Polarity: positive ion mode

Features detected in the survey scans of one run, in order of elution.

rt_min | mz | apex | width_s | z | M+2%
0.04 | 129.058 | 6.1e0 | 4 | - | -
0.08 | 112.960 | 5.7e0 | 2 | - | -
0.08 | 115.980 | 4.1e0 | 4 | - | -
0.09 | 160.985 | 3.0e0 | 3 | - | -
0.11 | 113.967 | 2.8e1 | 3 | - | -
0.11 | 130.016 | 8.4e0 | 5 | - | -
0.12 | 242.918 | 6.8e0 | 2 | - | -
0.13 | 145.938 | 2.6e1 | 3 | - | -
0.14 | 113.962 | 2.3e1 | 3 | - | -
0.14 | 237.937 | 4.1e0 | 5 | - | -
0.15 | 130.966 | 5.2e1 | 4 | - | -
0.15 | 159.958 | 1.4e1 | 4 | - | -
0.15 | 112.972 | 5.1e0 | 5 | - | -
0.15 | 131.979 | 4.1e0 | 7 | - | -
0.15 | 180.000 | 3.0e0 | 5 | - | -
0.15 | 115.972 | 2.0e0 | 4 | - | -
0.17 | 128.962 | 2.4e1 | 6 | - | -
0.17 | 153.952 | 8.1e0 | 3 | - | -
0.17 | 102.102 | 3.0e0 | 5 | - | -
0.20 | 107.952 | 1.0e1 | 3 | - | -
0.20 | 234.929 | 4.1e0 | 5 | - | -
0.21 | 111.027 | 2.4e1 | 3 | - | -
0.21 | 157.033 | 8.7e0 | 5 | - | -
0.22 | 151.954 | 7.6e0 | 4 | - | -
0.23 | 154.995 | 1.1e1 | 3 | - | -
0.23 | 102.012 | 9.4e0 | 8 | - | -
0.23 | 138.967 | 3.0e0 | 5 | - | -
0.25 | 310.832 | 5.1e0 | 5 | - | -
0.26 | 118.946 | 1.3e1 | 3 | - | -
0.26 | 140.966 | 9.1e0 | 4 | - | -
0.29 | 113.965 | 2.9e1 | 3 | - | -
0.29 | 149.954 | 1.2e1 | 4 | - | -
0.29 | 124.965 | 4.1e0 | 4 | - | -
0.29 | 153.964 | 4.1e0 | 3 | - | -
0.29 | 107.004 | 3.0e0 | 5 | - | -
0.30 | 130.970 | 6.8e1 | 5 | - | -
0.30 | 224.008 | 5.1e0 | 4 | - | -
0.31 | 259.891 | 3.0e0 | 5 | - | -
0.31 | 346.851 | 2.0e0 | 5 | - | -
0.37 | 146.945 | 1.1e1 | 5 | - | -
